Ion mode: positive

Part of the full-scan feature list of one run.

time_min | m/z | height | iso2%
0.20 | 158.960 | 8.0e1 | -
0.70 | 524.872 | 1.1e2 | -
0.71 | 223.981 | 6.1e2 | -
0.71 | 182.958 | 5.0e2 | -
0.71 | 638.837 | 4.0e2 | -
0.71 | 639.837 | 3.6e2 | -
0.71 | 111.012 | 3.6e2 | -
0.71 | 641.831 | 3.5e2 | -
0.71 | 112.009 | 3.3e2 | -
0.71 | 254.933 | 3.2e2 | -
0.71 | 669.787 | 2.9e2 | -
0.71 | 671.783 | 2.9e2 | -
0.71 | 382.908 | 2.8e2 | -
0.71 | 642.828 | 2.8e2 | -
0.71 | 670.787 | 2.4e2 | -
0.71 | 413.861 | 2.2e2 | -
0.71 | 184.960 | 1.9e2 | -
0.71 | 183.961 | 1.9e2 | -
0.71 | 114.992 | 1.7e2 | -
0.71 | 383.908 | 1.7e2 | -
0.71 | 643.815 | 1.6e2 | -
0.71 | 202.968 | 1.6e2 | -
0.71 | 151.037 | 1.5e2 | -
0.71 | 201.972 | 1.4e2 | -
0.71 | 415.858 | 1.2e2 | -
0.71 | 299.892 | 1.2e2 | -
0.71 | 231.919 | 1.1e2 | -
0.71 | 526.868 | 1.0e2 | -
0.71 | 444.812 | 9.7e1 | -
0.71 | 270.941 | 9.6e1 | -
0.71 | 269.939 | 9.2e1 | -
0.71 | 612.844 | 9.1e1 | -
0.71 | 611.841 | 8.5e1 | -
0.71 | 525.868 | 8.1e1 | -
0.71 | 450.875 | 7.9e1 | -
0.72 | 110.003 | 8.1e2 | -
0.72 | 640.836 | 4.5e2 | -
0.72 | 200.969 | 4.0e2 | -
0.72 | 213.911 | 3.2e2 | -
0.72 | 140.964 | 2.8e2 | -
0.72 | 225.981 | 2.4e2 | -
0.72 | 224.985 | 2.2e2 | -
0.72 | 672.778 | 2.0e2 | -
0.72 | 268.939 | 1.9e2 | -
0.72 | 128.023 | 1.6e2 | -
0.72 | 410.899 | 1.1e2 | -
0.72 | 214.913 | 1.1e2 | -
0.72 | 412.896 | 1.0e2 | -
0.72 | 613.833 | 9.1e1 | -
0.73 | 414.861 | 1.2e2 | -
0.73 | 112.972 | 1.2e2 | -
0.73 | 700.748 | 1.0e2 | -
0.77 | 510.750 | 1.4e2 | -
0.77 | 426.802 | 9.8e1 | -
0.78 | 542.694 | 4.8e2 | -
0.78 | 526.722 | 3.3e2 | -
0.78 | 442.771 | 2.8e2 | -
0.78 | 190.910 | 1.9e2 | -
0.78 | 528.718 | 1.5e2 | -
0.78 | 358.819 | 1.2e2 | -
0.78 | 276.864 | 1.2e2 | -
0.79 | 616.629 | 2.3e2 | -
0.79 | 700.584 | 2.3e2 | -
0.79 | 364.776 | 2.1e2 | -
0.79 | 716.561 | 2.0e2 | -
0.80 | 290.834 | 2.5e3 | -
0.80 | 206.878 | 1.6e3 | -
0.80 | 122.926 | 1.0e3 | -
0.80 | 292.835 | 8.2e2 | -
0.80 | 208.882 | 4.8e2 | -
0.80 | 458.743 | 4.5e2 | -
0.80 | 544.692 | 2.6e2 | -
0.80 | 124.926 | 2.1e2 | -
0.80 | 448.727 | 1.8e2 | -
0.80 | 800.515 | 1.2e2 | -
0.80 | 878.479 | 1.0e2 | -
0.81 | 112.900 | 5.2e2 | -
0.82 | 175.117 | 3.7e2 | -
0.82 | 204.868 | 2.1e2 | -
0.83 | 185.030 | 8.9e2 | -
0.83 | 104.104 | 6.5e2 | -
0.83 | 222.027 | 1.2e2 | -
0.83 | 105.115 | 1.2e2 | -
0.83 | 171.017 | 1.1e2 | -
0.83 | 296.052 | 1.0e2 | -
0.84 | 174.892 | 1.8e2 | -
0.84 | 446.734 | 1.1e2 | -
0.85 | 147.077 | 4.0e2 | -
0.85 | 186.016 | 1.7e2 | -
0.85 | 258.101 | 1.6e2 | -
0.85 | 305.124 | 1.0e2 | -
0.85 | 148.058 | 6.0e2 | -
0.85 | 130.047 | 5.7e2 | -
0.85 | 102.060 | 1.7e2 | -
0.86 | 104.074 | 2.0e2 | -
0.86 | 215.014 | 1.7e2 | -
0.88 | 219.021 | 2.1e2 | -
0.88 | 203.048 | 8.3e1 | -
0.89 | 455.086 | 1.1e3 | -
0.89 | 564.180 | 9.9e1 | -
0.90 | 138.055 | 3.4e2 | -
0.90 | 295.054 | 1.2e2 | -
0.91 | 116.072 | 3.7e2 | -
0.92 | 490.147 | 4.1e2 | -
0.92 | 867.180 | 1.5e2 | -
0.92 | 261.031 | 8.9e1 | -
0.92 | 134.049 | 8.3e1 | -
0.93 | 543.092 | 1.2e3 | 15
0.93 | 348.050 | 1.2e3 | -
0.93 | 325.096 | 5.8e2 | -
0.93 | 335.049 | 4.4e2 | -
0.93 | 276.110 | 3.3e2 | -
0.93 | 127.041 | 2.7e2 | -
0.93 | 145.051 | 2.0e2 | -
0.93 | 527.120 | 1.6e2 | -
0.93 | 123.059 | 1.5e2 | -
0.93 | 706.131 | 1.5e2 | -
0.93 | 289.082 | 1.3e2 | -
0.93 | 163.059 | 1.3e2 | -
0.93 | 484.088 | 1.0e2 | -
0.93 | 279.036 | 9.5e1 | -
0.93 | 364.052 | 9.2e1 | -
0.93 | 136.065 | 8.1e1 | -
0.94 | 503.177 | 1.7e2 | -
0.94 | 161.091 | 1.1e2 | -
0.94 | 696.169 | 8.2e1 | -
0.95 | 381.043 | 3.5e3 | -
0.95 | 382.056 | 1.2e3 | -
0.95 | 383.058 | 9.5e2 | -
0.95 | 365.085 | 8.7e2 | 6
0.95 | 723.142 | 5.2e2 | -
0.95 | 1065.227 | 2.1e2 | 17
0.95 | 476.134 | 1.5e2 | -
0.95 | 613.115 | 1.1e2 | -
0.95 | 738.098 | 1.1e2 | -
0.95 | 643.124 | 9.7e1 | -
0.95 | 783.153 | 9.3e1 | -
0.95 | 307.068 | 8.2e1 | -
0.96 | 263.008 | 3.3e2 | -
0.96 | 460.175 | 3.7e2 | -
0.96 | 277.021 | 1.0e2 | -
0.97 | 118.089 | 2.5e2 | -
0.97 | 859.057 | 1.6e2 | 23
0.97 | 797.063 | 9.8e1 | -
0.98 | 516.971 | 1.7e2 | -
0.99 | 623.021 | 8.0e1 | -
1.00 | 242.985 | 2.6e2 | -
1.31 | 460.177 | 8.2e1 | -
1.32 | 118.089 | 2.0e2 | -
1.33 | 484.083 | 1.9e2 | -
1.33 | 364.047 | 1.5e2 | -
1.33 | 146.096 | 1.2e2 | -
1.34 | 185.005 | 1.1e2 | -
1.42 | 150.059 | 1.8e2 | -
1.43 | 133.035 | 1.0e2 | -
1.48 | 242.985 | 1.9e2 | -
1.49 | 169.013 | 2.0e2 | -
1.50 | 123.049 | 1.0e2 | -
1.51 | 437.950 | 1.8e2 | -
1.51 | 139.004 | 1.6e2 | -
1.51 | 438.963 | 1.6e2 | -
1.51 | 393.964 | 2.2e2 | -
1.51 | 337.074 | 1.9e2 | -
1.51 | 129.020 | 1.8e2 | -
1.54 | 229.150 | 8.1e1 | -
1.57 | 130.053 | 1.0e2 | -
1.73 | 123.047 | 3.1e2 | -
1.80 | 322.069 | 4.4e2 | -
1.80 | 643.127 | 3.5e2 | 9
1.80 | 514.092 | 1.1e2 | -
1.81 | 323.071 | 8.3e1 | -
1.83 | 332.120 | 2.5e2 | -
1.84 | 113.039 | 8.4e1 | -
1.84 | 229.150 | 9.6e1 | -
1.87 | 182.077 | 6.1e2 | -
1.87 | 165.053 | 4.0e2 | -
1.87 | 484.086 | 1.9e2 | -
1.87 | 101.028 | 1.4e2 | -
1.88 | 613.115 | 8.0e2 | 18
1.88 | 484.091 | 2.4e2 | -
1.88 | 307.571 | 2.2e2 | -
1.88 | 136.077 | 2.2e2 | -
1.88 | 355.058 | 1.3e2 | -
1.88 | 130.052 | 8.8e1 | -
1.88 | 538.092 | 7.9e1 | -
1.89 | 308.069 | 1.6e2 | -
1.89 | 346.039 | 1.0e2 | -
1.89 | 666.028 | 8.7e1 | -
1.92 | 170.044 | 1.0e2 | -
1.95 | 348.054 | 3.4e2 | -
1.95 | 132.102 | 3.2e2 | -
1.97 | 269.099 | 4.9e2 | -
1.98 | 136.063 | 3.9e2 | -
2.04 | 132.101 | 5.0e2 | -
2.04 | 152.059 | 1.4e2 | -
2.16 | 229.149 | 1.3e2 | -
2.47 | 247.122 | 8.9e1 | -
2.50 | 321.027 | 7.9e1 | -
2.51 | 349.979 | 2.6e2 | -
2.55 | 167.090 | 1.7e2 | -
2.55 | 121.088 | 1.3e2 | -
2.58 | 137.062 | 1.0e2 | -
2.60 | 434.138 | 7.9e1 | -
2.64 | 384.097 | 1.7e2 | -
2.66 | 203.135 | 8.5e1 | -
2.66 | 281.139 | 1.3e2 | -
2.71 | 220.111 | 4.5e2 | -
2.71 | 308.076 | 1.0e2 | -
2.73 | 219.129 | 2.4e2 | -
2.77 | 219.045 | 1.4e2 | -
2.77 | 404.127 | 1.1e2 | -
2.78 | 308.081 | 9.4e1 | -
2.85 | 219.046 | 1.4e2 | -
2.86 | 203.136 | 1.6e2 | -
2.86 | 233.144 | 1.3e2 | -
2.92 | 474.143 | 8.0e2 | -
2.93 | 319.126 | 1.1e2 | -
3.02 | 158.963 | 8.3e1 | -
3.04 | 298.085 | 3.3e2 | -
3.04 | 298.088 | 2.8e2 | -
3.05 | 501.091 | 3.0e2 | -
3.10 | 235.138 | 1.5e2 | -
3.10 | 229.150 | 9.1e1 | -
3.14 | 448.165 | 9.2e2 | 6
3.15 | 700.096 | 8.6e1 | -
3.20 | 188.064 | 7.3e2 | -
3.20 | 205.093 | 3.5e2 | -
3.24 | 307.157 | 1.4e2 | -
3.26 | 562.212 | 9.5e1 | -
3.35 | 231.164 | 2.5e2 | -
3.46 | 787.174 | 1.0e2 | -
3.50 | 611.119 | 1.2e2 | 20
3.55 | 347.120 | 9.8e1 | -
3.59 | 693.030 | 2.2e2 | -
3.60 | 1161.192 | 2.2e2 | -
3.61 | 582.114 | 2.3e3 | -
3.61 | 563.100 | 1.6e2 | -
3.61 | 613.089 | 1.6e2 | -
3.61 | 580.100 | 1.5e2 | -
3.61 | 579.084 | 8.6e1 | -
3.61 | 608.065 | 8.1e1 | -
3.64 | 438.173 | 1.2e2 | -
3.64 | 436.151 | 1.1e2 | -
3.65 | 177.054 | 1.9e2 | -
3.67 | 449.084 | 9.2e1 | -
3.68 | 158.963 | 8.0e1 | -
3.72 | 743.141 | 9.0e1 | -
3.80 | 582.113 | 4.8e3 | 9
3.80 | 1741.274 | 4.3e2 | -
3.80 | 1161.193 | 3.9e2 | -
3.80 | 563.101 | 2.8e2 | -
3.80 | 1215.100 | 1.5e2 | 24
3.81 | 580.104 | 2.8e2 | -
3.81 | 579.097 | 2.3e2 | -
3.81 | 613.099 | 2.1e2 | -
3.84 | 406.142 | 1.7e2 | -
3.84 | 727.148 | 9.2e1 | -
3.86 | 634.016 | 8.3e1 | -
3.86 | 581.095 | 5.8e3 | -
3.86 | 245.180 | 2.1e2 | -
3.88 | 1146.206 | 8.7e1 | -
3.89 | 566.119 | 2.0e3 | -
3.91 | 723.034 | 1.0e2 | -
3.92 | 612.124 | 4.0e3 | 9
3.92 | 449.082 | 3.1e2 | -
3.92 | 643.103 | 1.7e2 | 11
3.92 | 665.034 | 1.6e2 | 24
3.93 | 610.112 | 2.4e2 | -
3.93 | 664.029 | 1.6e2 | -
3.93 | 609.102 | 1.2e2 | -
3.93 | 1274.126 | 1.1e2 | 44
3.93 | 209.153 | 8.3e1 | -
3.94 | 515.108 | 1.8e2 | -
3.97 | 727.155 | 3.0e2 | -
4.00 | 595.123 | 3.2e2 | -
4.00 | 337.041 | 1.5e2 | -
4.01 | 595.129 | 2.7e2 | -
4.05 | 1183.121 | 1.4e2 | -
4.06 | 566.117 | 5.0e3 | 7
4.06 | 547.105 | 4.8e2 | 9
4.06 | 1693.300 | 3.8e2 | -
4.06 | 1129.207 | 3.7e2 | -
4.06 | 567.305 | 1.6e2 | -
4.06 | 587.100 | 1.0e2 | -
4.06 | 1747.197 | 8.2e1 | -
4.08 | 957.069 | 1.3e2 | -
4.08 | 956.059 | 1.1e2 | -
4.08 | 729.985 | 1.9e2 | -
4.08 | 1068.020 | 1.2e2 | -
4.08 | 1294.082 | 8.1e1 | -
4.09 | 727.159 | 1.1e2 | -
4.09 | 787.163 | 8.3e1 | -
4.09 | 433.994 | 8.0e1 | -
4.10 | 437.975 | 9.7e1 | -
4.12 | 449.074 | 2.3e3 | -
4.12 | 450.085 | 7.0e2 | -
4.12 | 611.115 | 1.9e2 | -
4.12 | 448.075 | 1.1e2 | -
4.15 | 1183.112 | 7.9e1 | -
4.16 | 566.120 | 2.6e3 | 6
4.16 | 547.107 | 2.7e2 | -
4.16 | 1129.208 | 1.2e2 | -
4.18 | 548.107 | 9.2e1 | -
4.22 | 595.122 | 2.7e3 | -
4.29 | 596.130 | 3.8e3 | 8
4.29 | 433.089 | 4.0e2 | 6
4.29 | 648.036 | 1.8e2 | -
4.29 | 649.041 | 1.6e2 | -
4.29 | 1242.131 | 1.3e2 | -
4.29 | 617.107 | 1.1e2 | -
4.34 | 480.193 | 9.2e2 | -
4.39 | 757.131 | 9.0e3 | 12
4.39 | 179.069 | 1.7e2 | -
4.39 | 197.078 | 1.0e2 | -
4.39 | 566.117 | 9.1e1 | -
4.39 | 105.038 | 8.3e1 | -
4.40 | 756.130 | 8.8e1 | -
4.41 | 787.145 | 6.7e3 | 13
4.41 | 1411.238 | 8.6e1 | -
4.42 | 626.138 | 4.5e3 | 8
4.42 | 482.208 | 6.5e2 | -
4.43 | 678.037 | 1.5e2 | -
4.43 | 819.128 | 8.9e1 | -
4.44 | 647.113 | 8.5e1 | -
4.45 | 535.109 | 7.2e2 | -
4.46 | 480.192 | 8.4e2 | -
4.48 | 579.132 | 9.6e1 | -
4.51 | 482.209 | 4.5e2 | -
4.52 | 653.095 | 2.0e2 | -
4.52 | 801.154 | 1.3e2 | -
4.52 | 683.094 | 2.2e3 | 11
4.53 | 595.126 | 3.6e2 | -
4.53 | 715.085 | 1.2e2 | -
4.53 | 596.139 | 1.0e2 | -
4.54 | 279.164 | 1.1e2 | -
4.56 | 433.089 | 4.5e2 | -
4.57 | 496.189 | 8.2e1 | -
4.57 | 757.140 | 1.4e2 | -
4.57 | 158.963 | 8.5e1 | -
4.59 | 787.148 | 1.6e2 | -
4.62 | 347.152 | 1.5e2 | -
4.64 | 339.055 | 5.5e2 | -
4.65 | 503.158 | 1.3e3 | 8
4.65 | 341.121 | 3.0e2 | -
4.65 | 669.123 | 2.7e2 | -
4.65 | 323.116 | 2.6e2 | 6
4.65 | 538.192 | 2.3e2 | -
4.65 | 312.113 | 9.4e1 | -
4.66 | 757.140 | 5.0e2 | 11
4.66 | 593.111 | 2.2e2 | -
4.66 | 520.160 | 1.5e2 | -
4.67 | 358.123 | 1.0e2 | -
4.68 | 787.141 | 2.0e2 | -
4.68 | 788.158 | 8.8e1 | -
4.68 | 147.044 | 3.4e2 | -
4.68 | 165.055 | 9.3e1 | -
4.71 | 463.096 | 5.9e2 | -
4.72 | 464.099 | 1.4e2 | -
4.74 | 449.082 | 5.3e2 | -
4.74 | 339.059 | 2.9e2 | -
4.75 | 655.136 | 1.4e2 | -
4.77 | 321.048 | 1.6e2 | -
4.84 | 147.046 | 1.4e2 | -
4.84 | 823.141 | 8.5e1 | -
4.85 | 802.165 | 4.8e3 | 8
4.86 | 741.146 | 4.6e3 | 12
4.86 | 177.054 | 1.1e2 | -
4.87 | 772.156 | 5.2e3 | 8
4.87 | 493.101 | 1.4e3 | -
4.87 | 331.063 | 1.3e3 | -
4.87 | 1263.229 | 8.7e1 | -
4.90 | 385.112 | 1.0e2 | -
4.91 | 655.140 | 6.2e2 | 11
4.91 | 509.098 | 1.1e2 | -
4.92 | 301.061 | 1.0e2 | -
4.95 | 158.963 | 1.0e2 | -
4.96 | 567.128 | 9.1e1 | -
4.99 | 347.064 | 9.2e1 | -
5.00 | 671.139 | 1.5e2 | -
5.00 | 595.127 | 9.9e1 | -
5.02 | 569.278 | 1.0e2 | -
5.03 | 639.144 | 2.3e3 | 10
5.06 | 609.142 | 2.0e2 | -
5.06 | 655.139 | 1.6e2 | -
5.09 | 577.114 | 8.3e2 | 10
5.09 | 509.097 | 9.3e1 | -
5.12 | 625.132 | 7.4e2 | 9
5.12 | 317.017 | 2.9e2 | -
5.12 | 741.145 | 5.7e2 | 15
5.12 | 569.147 | 1.2e2 | -
5.13 | 595.126 | 1.2e2 | -
5.15 | 801.162 | 2.5e2 | -
5.17 | 771.154 | 7.7e2 | 14
5.17 | 639.147 | 1.0e2 | -
5.18 | 799.115 | 1.0e2 | -
5.23 | 209.150 | 9.5e1 | -
5.23 | 353.068 | 7.9e2 | -
5.25 | 859.122 | 1.6e3 | 15
5.26 | 891.100 | 8.1e1 | -
5.29 | 829.124 | 1.8e2 | -
